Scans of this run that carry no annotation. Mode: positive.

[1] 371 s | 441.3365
mz,intensity
81.070,61
95.086,100
109.102,53
133.101,62
135.117,48
137.133,65
147.117,52
161.132,43
187.148,99
191.179,61

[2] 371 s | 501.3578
mz,intensity
133.101,6
175.148,8
187.148,6
189.164,28
217.159,6
405.316,9
423.326,7
441.336,100
442.340,21
501.361,5

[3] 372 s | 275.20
mz,intensity
81.070,32
93.070,26
105.070,27
119.086,26
131.086,37
133.101,27
145.101,56
159.117,40
215.180,100
275.201,38

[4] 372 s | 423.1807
mz,intensity
299.055,11
305.117,15
333.112,100
334.116,12
351.123,89
352.127,11
387.160,18
405.170,34
406.174,8
423.180,100

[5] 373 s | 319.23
mz,intensity
81.070,17
93.070,6
95.086,13
107.086,6
109.102,14
123.117,100
137.133,9
147.117,7
165.128,9
181.086,11

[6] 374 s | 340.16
mz,intensity
116.972,100
116.985,27
131.000,26
140.001,22
145.016,34
158.995,44
173.011,61
174.991,84
177.006,42
189.006,71

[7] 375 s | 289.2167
mz,intensity
81.070,31
95.086,100
107.086,28
109.101,24
121.101,30
135.117,50
147.117,65
149.133,44
161.133,30
243.211,78

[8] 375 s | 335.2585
mz,intensity
67.055,59
69.071,32
79.055,26
81.071,100
93.070,48
95.086,97
107.086,42
109.102,74
121.101,48
135.117,48

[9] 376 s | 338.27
mz,intensity
67.055,18
69.071,15
81.071,30
93.070,13
95.086,31
116.972,14
140.107,16
174.990,14
278.248,27
296.259,100

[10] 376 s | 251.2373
mz,intensity
57.034,39
57.071,33
67.055,37
69.071,27
71.086,31
81.070,62
83.086,16
95.086,100
109.102,41
169.159,46

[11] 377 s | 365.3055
mz,intensity
63.978,64
67.055,54
81.070,100
83.086,35
91.055,49
93.070,37
95.086,99
109.102,76
121.102,44
123.117,38

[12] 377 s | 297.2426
mz,intensity
57.071,18
67.055,17
69.071,13
71.086,17
81.071,28
83.086,8
95.086,33
109.101,14
169.159,23
183.138,100

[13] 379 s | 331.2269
mz,intensity
95.086,22
107.086,28
109.102,21
149.096,100
163.112,83
189.128,25
215.143,77
253.195,37
271.206,57
331.227,74

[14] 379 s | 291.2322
mz,intensity
67.055,43
79.055,58
81.071,66
93.070,100
95.086,56
107.086,80
109.102,32
121.102,79
135.117,72
149.133,49

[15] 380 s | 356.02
mz,intensity
305.021,3
311.995,15
312.999,4
313.992,9
320.045,9
321.047,3
339.990,29
340.994,9
341.987,18
356.017,100

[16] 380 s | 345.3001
mz,intensity
57.071,100
67.055,23
71.086,89
81.070,52
83.086,34
85.102,59
95.086,81
97.102,22
109.102,42
161.133,41

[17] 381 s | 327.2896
mz,intensity
57.034,27
57.071,100
67.055,13
69.071,17
71.086,74
81.070,28
83.086,17
85.102,41
95.086,35
109.101,18

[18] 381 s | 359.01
mz,intensity
293.039,1
304.030,1
314.995,2
315.989,4
322.041,3
323.044,1
342.990,5
343.984,10
344.990,1
359.008,100

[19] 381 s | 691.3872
mz,intensity
185.042,1
347.094,5
529.334,89
530.337,11
691.386,100

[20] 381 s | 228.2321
mz,intensity
57.071,10
71.086,4
74.061,4
81.071,3
83.086,3
88.076,21
102.092,12
109.102,5
116.107,4
228.232,100

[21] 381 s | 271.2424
mz,intensity
81.070,58
95.086,96
105.070,72
107.086,54
109.102,74
121.101,49
133.101,100
147.117,69
215.180,57
271.242,92

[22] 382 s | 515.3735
mz,intensity
95.086,18
109.101,13
147.117,15
149.133,13
177.164,15
187.148,20
189.164,79
205.159,100
469.368,13
515.377,14

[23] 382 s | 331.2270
mz,intensity
95.086,15
107.086,14
109.102,16
121.101,18
133.101,43
135.117,14
215.144,15
243.211,51
253.195,15
271.206,100

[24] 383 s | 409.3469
mz,intensity
81.070,52
95.086,100
107.086,70
109.101,67
121.101,71
135.117,48
149.133,51
177.164,48
189.164,75
203.180,51

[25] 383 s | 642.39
mz,intensity
69.071,2
81.070,2
95.086,2
99.081,1
107.086,2
159.118,1
187.037,100
188.040,10
477.331,2
642.385,54

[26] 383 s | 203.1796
mz,intensity
95.086,44
105.070,40
107.086,26
109.102,36
119.086,49
121.102,23
133.101,57
147.117,68
161.133,40
203.180,100

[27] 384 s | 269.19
mz,intensity
81.071,12
93.071,8
95.086,40
107.086,9
121.102,14
147.081,8
175.112,13
187.112,7
189.128,15
269.190,100

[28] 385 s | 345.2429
mz,intensity
93.070,42
95.086,64
107.086,52
109.102,100
119.086,51
121.101,44
135.117,47
147.117,67
177.127,48
285.221,53

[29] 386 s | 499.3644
mz,intensity
67.055,48
69.071,97
81.070,85
83.086,59
93.070,51
95.086,100
97.102,51
109.101,68
121.101,82
499.366,52

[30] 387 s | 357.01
mz,intensity
302.035,1
313.000,1
313.992,5
320.045,4
321.049,1
322.042,3
340.993,2
341.988,15
342.992,1
357.011,100

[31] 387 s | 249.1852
mz,intensity
69.071,26
95.086,48
107.086,30
109.101,19
121.102,21
123.081,25
125.096,100
137.096,23
139.112,20
205.159,18

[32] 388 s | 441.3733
mz,intensity
64.030,56
69.070,40
81.070,57
93.070,39
95.086,100
107.086,70
109.102,97
121.101,60
133.101,45
135.117,57

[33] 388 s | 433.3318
mz,intensity
67.055,21
71.086,100
81.070,31
93.070,20
95.086,49
99.081,49
105.070,29
109.102,20
119.086,30
131.086,28

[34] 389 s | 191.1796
mz,intensity
69.071,25
83.086,14
93.070,20
95.086,60
107.086,35
109.102,61
121.101,59
135.117,90
149.133,49
191.179,100

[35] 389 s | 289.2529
mz,intensity
81.070,8
95.086,15
107.086,6
109.102,11
121.101,9
135.117,12
149.133,7
163.148,5
191.180,100
192.183,8

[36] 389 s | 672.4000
mz,intensity
89.060,2
95.086,3
105.070,2
121.102,3
135.117,3
161.132,2
177.055,2
217.047,100
218.050,13
672.394,45

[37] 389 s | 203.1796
mz,intensity
95.086,40
105.070,36
107.086,20
109.101,28
119.086,44
121.101,26
133.101,53
147.117,76
161.133,34
203.179,100

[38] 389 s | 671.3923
mz,intensity
50.937,3
64.016,33
119.086,4
217.047,99
218.051,4
288.205,3
442.503,2
477.332,3
480.496,3
671.390,100

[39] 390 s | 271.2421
mz,intensity
95.086,41
107.086,21
109.101,100
121.101,22
149.133,29
161.132,23
163.148,65
175.148,30
215.179,22
271.242,74

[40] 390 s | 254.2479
mz,intensity
57.071,57
69.071,77
81.070,41
83.086,100
95.086,38
97.102,64
100.076,29
114.092,29
121.101,31
135.117,34

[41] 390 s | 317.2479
mz,intensity
95.086,48
107.086,33
109.102,39
121.102,35
123.081,28
137.096,100
149.133,27
163.148,88
201.127,27
257.226,28

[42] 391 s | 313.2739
mz,intensity
57.034,31
57.071,100
67.055,16
69.071,20
71.086,78
81.071,22
83.086,20
85.102,48
95.086,40
109.102,15

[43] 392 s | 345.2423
mz,intensity
107.049,20
123.117,14
133.065,23
147.081,90
149.096,100
159.081,26
161.096,19
189.128,16
243.174,14
345.242,27

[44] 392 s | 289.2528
mz,intensity
81.070,36
95.086,44
107.086,27
109.102,39
121.101,28
123.117,29
149.133,48
163.148,100
191.179,75
271.242,24

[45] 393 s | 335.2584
mz,intensity
81.070,91
95.086,90
107.086,64
109.102,82
121.101,87
123.117,75
135.117,94
149.133,100
257.226,66
275.237,86

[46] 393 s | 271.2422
mz,intensity
95.086,45
107.086,23
109.102,100
149.132,32
161.132,27
163.148,57
175.148,33
201.164,22
215.179,33
271.242,92

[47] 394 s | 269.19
mz,intensity
95.086,8
97.065,11
107.086,8
111.081,36
159.117,18
171.117,8
185.133,10
197.133,25
211.148,14
269.190,100

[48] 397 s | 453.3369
mz,intensity
95.086,54
107.086,30
109.102,26
121.102,30
149.133,31
175.149,32
189.164,40
217.159,32
407.332,50
453.337,100

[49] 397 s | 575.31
mz,intensity
137.060,4
163.076,6
175.076,3
179.070,2
217.123,8
235.133,21
236.137,4
245.118,3
263.128,100
264.131,23

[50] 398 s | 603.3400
mz,intensity
137.060,3
163.076,6
175.076,3
193.050,3
217.123,9
235.134,23
236.137,4
245.118,6
263.129,100
264.132,22

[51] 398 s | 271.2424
mz,intensity
95.086,49
107.086,28
109.102,100
121.102,26
149.133,34
161.133,30
163.148,55
175.148,37
215.180,29
271.242,98

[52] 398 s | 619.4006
mz,intensity
95.086,3
119.050,4
147.044,100
148.048,14
165.055,29
166.058,4
177.164,3
189.164,3
203.180,7
205.159,4

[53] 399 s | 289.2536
mz,intensity
81.071,64
95.086,76
107.086,45
109.102,56
121.102,33
123.117,40
135.117,29
149.133,63
163.148,100
175.148,28

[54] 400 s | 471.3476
mz,intensity
95.086,23
107.086,22
119.086,25
121.101,22
187.149,29
201.164,47
205.159,49
329.248,27
407.331,24
425.342,100

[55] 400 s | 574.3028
mz,intensity
81.070,2
95.086,4
137.060,4
163.075,8
217.123,10
235.133,22
245.117,4
263.128,100
264.132,9
299.126,9

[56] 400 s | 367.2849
mz,intensity
67.055,67
69.034,25
69.071,27
81.070,100
83.086,23
93.070,25
95.086,98
107.086,19
109.101,51
123.117,24

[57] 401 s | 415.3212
mz,intensity
81.070,59
95.086,100
107.086,48
109.101,67
119.086,48
121.101,77
135.117,73
159.117,58
173.133,57
191.143,74

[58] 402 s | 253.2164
mz,intensity
63.977,50
67.055,45
69.071,90
81.070,95
83.086,75
95.086,100
97.102,62
109.102,69
133.101,53
217.195,55

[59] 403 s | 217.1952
mz,intensity
95.086,37
105.070,31
109.101,28
119.086,49
121.101,38
133.101,62
135.117,36
147.117,56
161.132,53
217.195,100

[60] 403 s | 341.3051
mz,intensity
57.034,30
57.071,100
67.055,14
69.070,17
71.086,81
81.070,24
83.086,18
85.102,50
95.086,37
109.101,17

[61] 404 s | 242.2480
mz,intensity
57.071,10
69.071,2
71.086,4
74.061,5
85.102,2
88.076,20
102.092,12
116.107,4
208.883,2
242.248,100

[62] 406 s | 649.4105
mz,intensity
63.977,3
95.086,2
109.102,2
145.028,16
177.055,100
177.163,2
178.058,13
189.163,2
195.065,9
203.180,4

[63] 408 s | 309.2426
mz,intensity
67.055,39
71.086,100
81.070,68
93.070,68
95.086,51
99.081,49
107.086,45
121.101,47
135.117,52
179.143,74

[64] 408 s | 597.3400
mz,intensity
482.214,20
496.242,24
497.239,47
498.244,23
512.275,40
513.268,88
530.286,46
531.280,100
532.295,30
533.295,44

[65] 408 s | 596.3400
mz,intensity
480.218,29
495.241,49
496.247,45
511.273,97
512.276,53
513.269,39
529.284,100
530.287,54
531.292,74
532.303,28

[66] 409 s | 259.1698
mz,intensity
107.086,8
119.086,8
143.086,9
145.102,9
157.102,13
171.118,18
175.112,17
213.165,100
214.168,9
259.170,12

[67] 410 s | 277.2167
mz,intensity
67.055,53
79.055,50
81.071,69
93.070,100
95.086,53
107.086,67
121.102,79
135.117,78
149.133,29
277.217,27

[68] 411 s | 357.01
mz,intensity
268.996,1
313.992,1
324.986,1
340.994,6
341.987,41
342.991,3
357.011,100

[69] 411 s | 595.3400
mz,intensity
480.218,23
495.241,39
496.248,23
511.272,85
512.276,12
513.241,7
513.278,7
529.283,100
530.287,13
531.298,49

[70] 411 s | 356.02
mz,intensity
63.990,7
266.998,4
268.995,2
311.995,3
322.987,2
339.990,100
340.994,33
341.987,62
356.017,89

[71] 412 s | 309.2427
mz,intensity
67.055,82
69.071,74
79.055,52
81.034,61
81.070,93
93.070,73
95.050,60
107.086,58
109.102,47
151.112,100

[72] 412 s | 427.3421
mz,intensity
57.071,76
69.070,68
71.086,54
81.070,81
83.086,71
95.086,100
97.102,57
109.101,53
121.101,56
135.117,51

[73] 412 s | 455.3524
mz,intensity
95.086,27
133.101,22
135.117,22
189.164,65
207.174,76
215.143,21
229.159,100
233.154,34
247.169,34
437.341,22

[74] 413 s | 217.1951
mz,intensity
81.070,20
93.070,17
95.086,40
107.086,24
109.101,41
121.101,41
135.117,29
147.117,36
161.132,43
217.195,100

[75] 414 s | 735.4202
mz,intensity
253.079,5
370.199,4
441.236,16
457.231,100
458.235,11
513.259,5
514.265,6
678.348,4
679.357,10
735.419,41

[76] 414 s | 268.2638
mz,intensity
55.055,37
57.071,61
69.071,90
71.086,37
81.071,46
83.086,100
95.086,50
97.102,89
100.076,33
121.102,37

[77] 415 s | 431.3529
mz,intensity
57.071,18
69.071,100
83.086,29
95.086,19
97.065,16
107.086,51
145.101,16
147.117,31
159.117,20
161.133,37

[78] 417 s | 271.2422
mz,intensity
81.070,37
95.086,51
105.070,38
109.102,52
133.101,35
147.117,36
161.133,45
175.148,46
215.180,33
271.242,100

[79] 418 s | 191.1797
mz,intensity
69.071,27
83.086,19
93.070,22
95.086,90
107.086,44
109.102,47
121.101,90
135.117,74
149.133,23
191.180,100

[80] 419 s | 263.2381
mz,intensity
67.055,74
69.071,21
81.071,100
93.071,23
95.086,98
109.102,59
121.102,22
123.118,26
133.102,19
245.227,21

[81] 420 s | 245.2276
mz,intensity
81.071,64
95.086,76
107.086,50
121.102,73
133.102,69
147.117,52
149.133,53
161.133,86
175.149,57
245.227,100

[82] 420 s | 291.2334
mz,intensity
81.071,32
95.086,62
109.102,36
121.102,25
123.118,29
135.118,22
137.133,19
149.133,32
189.165,19
245.228,100

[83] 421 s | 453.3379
mz,intensity
95.086,100
107.086,84
109.102,94
119.086,61
121.102,95
133.102,56
149.133,63
175.149,79
187.149,56
201.165,66

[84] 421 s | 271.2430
mz,intensity
81.071,42
95.086,50
105.071,38
107.086,38
109.102,53
121.102,36
161.133,37
175.149,36
215.180,42
271.243,100

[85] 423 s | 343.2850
mz,intensity
57.071,100
67.055,21
69.034,26
69.071,21
71.086,75
81.071,35
83.086,27
85.102,47
95.086,55
109.102,28

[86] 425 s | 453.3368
mz,intensity
81.070,100
95.086,82
107.086,90
109.101,67
121.101,93
133.101,94
175.148,60
187.148,56
201.164,67
295.242,67

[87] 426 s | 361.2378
mz,intensity
95.086,34
107.086,49
109.102,26
119.086,27
121.102,28
133.101,45
145.101,27
241.195,100
251.179,71
269.190,91

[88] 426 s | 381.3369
mz,intensity
67.055,57
69.071,54
71.050,91
81.070,94
83.086,58
95.086,98
97.065,100
97.102,39
109.102,65
121.102,37

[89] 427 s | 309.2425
mz,intensity
69.070,100
81.070,85
83.086,83
95.086,97
97.102,68
107.086,48
109.101,49
133.101,75
147.117,59
245.226,53

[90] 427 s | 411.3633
mz,intensity
81.071,65
95.086,100
107.086,55
109.102,80
119.086,47
121.102,69
133.102,49
135.117,77
189.164,56
229.195,74

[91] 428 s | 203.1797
mz,intensity
81.070,23
95.086,49
105.070,36
107.086,37
109.101,45
119.086,35
133.101,51
147.117,66
161.133,30
203.180,100

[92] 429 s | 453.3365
mz,intensity
81.070,50
95.086,100
107.086,78
109.102,91
121.101,79
133.101,46
135.117,51
149.133,69
175.148,69
189.164,59

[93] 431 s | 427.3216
mz,intensity
57.071,19
69.071,100
81.070,13
83.086,30
95.086,15
107.086,12
109.102,10
121.102,11
135.117,12
145.101,8

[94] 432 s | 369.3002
mz,intensity
55.055,48
67.055,66
69.034,50
69.071,100
81.071,93
83.086,88
95.086,99
97.102,54
109.102,58
121.102,54

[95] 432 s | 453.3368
mz,intensity
81.070,75
95.086,100
107.086,68
109.101,64
119.086,71
121.101,66
135.117,89
175.148,77
189.164,94
203.143,55

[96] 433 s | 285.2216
mz,intensity
83.086,17
123.117,52
147.081,38
155.086,17
183.117,13
189.127,16
197.133,32
225.164,12
243.174,21
285.221,100

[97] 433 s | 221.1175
mz,intensity
137.060,19
151.076,8
163.076,17
174.068,14
175.076,13
178.063,10
179.070,18
188.083,9
203.107,17
221.117,100

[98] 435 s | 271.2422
mz,intensity
81.070,61
95.086,61
109.101,68
121.101,39
149.132,53
163.148,38
175.148,44
201.164,45
215.179,66
271.242,100

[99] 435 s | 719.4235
mz,intensity
64.094,2
64.097,1
94.027,2
163.048,1
301.178,1
344.218,1
370.199,8
441.236,22
442.239,2
719.423,100

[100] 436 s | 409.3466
mz,intensity
81.070,35
95.086,100
99.081,84
107.086,45
109.101,59
121.101,46
133.101,33
135.117,36
147.117,33
201.163,31

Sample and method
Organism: Euphorbiaceae
Instrument: Q-Exactive Plus
Preparation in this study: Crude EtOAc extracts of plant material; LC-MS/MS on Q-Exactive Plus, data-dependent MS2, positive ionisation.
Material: plant crude extract
Setting: New Caledonia
Extract: ethyl acetate
Method: Q-Exactive Plus, ddMS2, positive mode
Dataset: New Caledonian Euphorbiaceae part2
